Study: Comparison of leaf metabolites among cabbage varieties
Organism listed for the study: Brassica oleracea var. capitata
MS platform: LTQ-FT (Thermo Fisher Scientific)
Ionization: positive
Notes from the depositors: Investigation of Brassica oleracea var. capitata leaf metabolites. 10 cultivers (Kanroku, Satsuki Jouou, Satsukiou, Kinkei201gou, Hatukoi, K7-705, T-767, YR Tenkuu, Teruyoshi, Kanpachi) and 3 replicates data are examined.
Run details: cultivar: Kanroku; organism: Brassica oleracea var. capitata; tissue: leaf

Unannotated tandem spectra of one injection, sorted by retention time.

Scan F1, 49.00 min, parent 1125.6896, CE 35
995.7003   7
996.7035   5
1038.7963   3
1039.7268   3
1066.6320   100
1067.6093   76
1096.6603   4
1097.6384   3
1106.6504   18
1107.6754   22

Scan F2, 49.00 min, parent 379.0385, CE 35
310.1528   47
311.0128   100

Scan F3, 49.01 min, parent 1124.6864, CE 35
994.5771   7
995.6112   6
1037.6721   3
1038.6917   4
1065.6514   100
1066.6521   84
1095.6460   3
1096.7118   4
1105.6342   24
1106.6703   22

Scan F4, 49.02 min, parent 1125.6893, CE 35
995.6208   7
996.6276   6
1038.7440   3
1039.6855   4
1066.1555   25
1066.7565   89
1067.6580   100
1097.6255   4
1106.6035   25
1107.6689   25

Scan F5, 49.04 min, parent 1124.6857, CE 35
994.5991   7
995.5691   7
1037.6772   3
1038.6963   4
1065.6243   90
1066.6162   100
1095.5494   3
1096.7380   4
1105.6494   23
1106.6239   21

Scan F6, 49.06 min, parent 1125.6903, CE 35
995.6621   7
996.5842   4
1038.7012   3
1066.5474   100
1067.6475   53
1096.6934   4
1097.7664   2
1106.6868   23
1107.7043   15

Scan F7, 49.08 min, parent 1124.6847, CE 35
994.5758   6
995.7344   6
1037.7076   3
1038.7219   4
1065.6719   88
1066.6345   100
1095.5913   2
1096.6887   4
1105.6583   17
1106.7363   25

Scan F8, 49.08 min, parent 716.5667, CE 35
340.8863   18
373.3467   15
428.9874   19
503.1263   18
554.3260   43
575.4510   100
618.5133   17
656.4134   17
698.1873   15
699.1649   62

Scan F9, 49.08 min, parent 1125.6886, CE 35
995.6167   6
996.6157   3
1038.6392   4
1039.6262   2
1066.5887   100
1067.6437   56
1096.6045   3
1097.6984   3
1106.6526   23
1107.6342   14

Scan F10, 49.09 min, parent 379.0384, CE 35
310.0076   33
310.9766   100

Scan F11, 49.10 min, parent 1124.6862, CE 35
994.6395   5
995.6506   6
1037.6534   3
1038.7234   4
1065.6230   65
1066.6411   100
1095.6414   3
1096.6509   3
1105.6436   14
1106.6443   25

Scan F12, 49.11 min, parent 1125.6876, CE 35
995.6670   7
996.6487   6
1038.7512   3
1039.6926   3
1066.5989   99
1067.6460   100
1096.6196   4
1097.6698   4
1106.6289   23
1107.6718   25

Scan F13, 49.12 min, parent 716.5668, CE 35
255.2745   23
341.1004   22
370.7922   13
543.6306   15
554.4263   52
575.2741   100
604.5724   38
618.4380   26
697.9116   17
699.2407   51

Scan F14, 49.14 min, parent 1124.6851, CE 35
994.7312   7
995.7430   6
1037.6848   3
1038.6704   4
1065.6768   100
1066.6421   93
1095.5624   4
1096.6796   3
1105.6682   23
1106.6592   22

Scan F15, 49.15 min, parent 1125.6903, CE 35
864.5903   4
995.6136   6
996.5869   6
1038.7338   5
1066.5449   100
1067.6121   83
1096.5830   4
1097.7329   3
1106.6111   24
1107.7207   22

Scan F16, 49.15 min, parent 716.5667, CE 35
255.2997   18
370.8327   11
520.1874   11
550.5635   13
554.6474   10
575.5115   69
602.4550   13
604.4101   13
618.3653   29
699.1895   100

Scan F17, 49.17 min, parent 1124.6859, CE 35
994.5015   7
995.6577   7
1037.6582   3
1038.6896   4
1065.6313   80
1066.6104   100
1095.6064   3
1096.5874   5
1105.6418   19
1106.6215   26

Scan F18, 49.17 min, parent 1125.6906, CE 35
995.5983   8
996.5793   5
1038.7079   4
1039.6504   3
1066.5793   100
1067.6311   92
1096.6094   4
1097.6837   4
1106.6492   24
1107.7051   24

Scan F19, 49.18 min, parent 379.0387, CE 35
310.0031   35
310.9997   100

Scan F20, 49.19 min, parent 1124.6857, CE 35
994.6156   9
995.6610   6
1037.7490   4
1038.7151   3
1065.6882   100
1066.6636   93
1095.6348   4
1096.6747   4
1105.6816   25
1106.6493   23

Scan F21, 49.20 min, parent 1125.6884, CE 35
995.6372   8
996.6196   6
1038.5682   4
1065.9738   14
1066.6892   100
1067.6516   88
1096.6106   5
1097.6155   4
1106.6440   26
1107.6626   24

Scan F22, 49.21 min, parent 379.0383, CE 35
309.9623   30
310.9418   100

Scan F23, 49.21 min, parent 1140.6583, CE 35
1010.5681   5
1011.5574   4
1053.6038   3
1054.7295   2
1081.6344   100
1082.5895   83
1111.6533   3
1112.6053   2
1121.6223   37
1122.6077   35

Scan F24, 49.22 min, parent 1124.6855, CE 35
863.5033   2
994.6124   6
995.6843   8
1037.6392   3
1038.6903   4
1065.6189   71
1066.6163   100
1096.6378   4
1105.6451   15
1106.6145   26

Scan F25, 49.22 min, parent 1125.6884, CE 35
995.7177   6
996.7771   5
1038.5664   3
1039.6416   3
1066.6489   100
1067.6455   79
1096.6000   3
1097.6648   3
1106.6278   23
1107.7014   20

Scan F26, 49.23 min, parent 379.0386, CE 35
309.9790   32
310.9880   100

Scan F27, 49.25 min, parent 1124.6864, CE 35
863.4846   2
994.5613   6
995.5728   7
1038.7396   4
1065.6224   77
1066.6171   100
1095.6948   2
1096.7837   5
1105.6958   19
1106.6744   23

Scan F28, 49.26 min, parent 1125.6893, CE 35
995.6432   7
996.6479   6
1038.6664   3
1039.6201   4
1066.6227   100
1067.6372   94
1096.7275   3
1097.7646   4
1106.6697   22
1107.6726   25

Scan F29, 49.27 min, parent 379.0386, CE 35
309.9810   31
310.9693   100

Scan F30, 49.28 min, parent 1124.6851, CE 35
994.6024   6
995.6106   8
1037.6750   3
1038.7061   4
1065.6852   85
1066.6580   100
1095.6965   3
1096.6672   3
1105.6904   18
1106.6829   24

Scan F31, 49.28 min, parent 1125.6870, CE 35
995.6530   8
996.7703   5
1038.7332   4
1065.8666   11
1066.6426   100
1067.6411   78
1096.7485   4
1097.7666   3
1106.5996   26
1107.6614   19

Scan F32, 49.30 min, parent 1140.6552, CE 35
1010.6633   3
1011.6423   5
1053.7013   2
1054.5642   2
1081.6261   81
1082.6259   100
1111.6305   4
1112.6091   3
1121.7037   33
1122.6530   39

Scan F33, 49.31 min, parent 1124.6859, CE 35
994.5583   6
995.5134   6
1037.6467   3
1038.7595   4
1065.6754   82
1066.6389   100
1095.7034   3
1096.6632   4
1105.7119   18
1106.6641   25

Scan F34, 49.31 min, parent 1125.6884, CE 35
995.7490   8
996.6293   4
1038.6360   3
1039.6848   3
1066.6377   100
1067.6449   76
1096.6586   3
1097.6820   3
1106.6523   22
1107.6925   19

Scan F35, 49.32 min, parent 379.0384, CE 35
310.1438   40
311.0227   100

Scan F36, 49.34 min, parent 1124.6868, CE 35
994.6281   8
995.6829   7
1037.8909   4
1038.7036   3
1065.6758   98
1066.6503   100
1095.6077   4
1096.6719   4
1105.6151   22
1106.6517   26

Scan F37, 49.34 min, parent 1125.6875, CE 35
995.6411   7
996.6523   6
1039.6885   4
1065.7354   7
1066.7008   83
1067.6587   100
1096.6321   4
1097.7563   4
1106.6337   19
1107.6689   29

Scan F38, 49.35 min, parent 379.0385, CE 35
310.0746   44
310.9461   100

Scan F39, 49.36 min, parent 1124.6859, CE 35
994.5692   6
995.6039   6
1037.6716   3
1038.6295   4
1065.6445   80
1066.6255   100
1095.6157   3
1096.7474   4
1105.6219   19
1106.6378   24

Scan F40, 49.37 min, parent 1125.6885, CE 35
995.7126   7
996.6744   5
1038.6248   3
1039.6750   3
1066.0292   20
1066.6995   100
1067.6385   73
1096.6459   4
1106.6370   27
1107.6556   21

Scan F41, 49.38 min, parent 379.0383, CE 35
310.0642   41
311.0336   100

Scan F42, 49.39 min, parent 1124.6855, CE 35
994.5728   9
995.6522   7
1037.6677   3
1038.7155   4
1065.6644   100
1066.6594   95
1095.6876   5
1096.7279   3
1105.6953   27
1106.6835   24

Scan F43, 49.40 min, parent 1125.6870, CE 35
995.7953   8
996.6040   6
1039.6135   5
1066.0555   19
1066.7903   100
1067.6587   100
1096.7429   4
1097.7019   6
1106.6311   23
1107.6711   34

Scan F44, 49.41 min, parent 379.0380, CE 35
310.1448   46
311.0130   100

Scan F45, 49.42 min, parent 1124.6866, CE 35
994.6470   6
995.5591   6
1037.7233   3
1038.7007   4
1065.6323   77
1066.6189   100
1095.6481   3
1096.7292   4
1105.6991   18
1106.6439   23

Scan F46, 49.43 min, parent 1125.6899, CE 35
995.6223   7
996.5920   5
1039.6340   4
1066.0715   20
1066.7021   100
1067.6279   88
1096.6677   4
1097.5305   4
1106.6201   24
1107.7234   24

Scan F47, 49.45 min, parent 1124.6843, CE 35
994.5649   6
995.5967   7
1037.6825   3
1038.6348   4
1065.6647   86
1066.6550   100
1095.5864   3
1096.6002   4
1105.6171   19
1106.6218   25

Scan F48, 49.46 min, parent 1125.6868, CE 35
864.6113   3
995.6686   6
996.6974   7
1039.6599   4
1065.8228   6
1066.8108   84
1067.6707   100
1097.6899   5
1106.6160   13
1107.6476   32

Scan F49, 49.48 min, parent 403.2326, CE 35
157.0410   2
213.0680   4
217.0254   5
268.8897   6
272.8828   18
328.8587   100
360.9915   15

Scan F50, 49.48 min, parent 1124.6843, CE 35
994.5371   6
995.6173   6
1037.6597   3
1038.6450   4
1065.6730   74
1066.6572   100
1095.6466   3
1096.7134   3
1105.6299   18
1106.7203   24

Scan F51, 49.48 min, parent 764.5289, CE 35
537.4115   16
567.5358   21
585.5367   100
651.4918   29
652.4854   31
711.4193   9
729.4523   12
745.6701   17
746.3875   8
747.3926   9

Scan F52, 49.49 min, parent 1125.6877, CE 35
995.6240   8
996.6278   6
1038.7874   3
1065.9454   11
1066.7021   100
1067.6556   86
1096.6240   4
1097.7261   4
1106.6672   26
1107.6670   24

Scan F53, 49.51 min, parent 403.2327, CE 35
157.1095   3
213.0975   3
216.9667   4
269.0113   6
272.8417   17
328.3666   20
329.0484   100
361.0500   14

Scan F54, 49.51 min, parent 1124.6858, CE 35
863.4913   3
994.6113   7
995.6384   6
1037.7726   3
1038.7053   4
1065.7058   100
1066.6622   97
1096.7665   3
1105.7104   24
1106.6682   24

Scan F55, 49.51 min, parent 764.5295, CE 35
333.2335   12
567.4557   16
585.4551   100
623.4373   11
651.7352   21
652.5615   16
720.5511   11
728.5889   11
729.4056   18
746.3729   16

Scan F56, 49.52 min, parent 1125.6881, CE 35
995.6995   8
996.7607   3
1038.7351   3
1039.6881   3
1065.9615   10
1066.6975   100
1067.6328   62
1096.6094   4
1106.6816   25
1107.7041   14

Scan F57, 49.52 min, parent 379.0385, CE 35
309.9698   32
310.9701   100

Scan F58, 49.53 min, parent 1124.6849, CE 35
994.6348   7
995.6025   7
1037.6727   3
1038.6594   3
1065.7218   100
1066.6354   87
1095.6688   4
1096.6309   3
1105.6765   21
1106.7749   21

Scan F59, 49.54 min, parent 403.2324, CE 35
156.9736   3
212.8142   3
217.1259   4
268.7730   5
273.0122   14
328.9380   100
360.9331   12

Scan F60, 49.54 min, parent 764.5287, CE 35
335.3693   14
493.5330   6
567.4582   14
585.4546   100
623.2151   5
651.6010   16
652.5146   18
729.3904   10
745.4505   9
746.4827   10
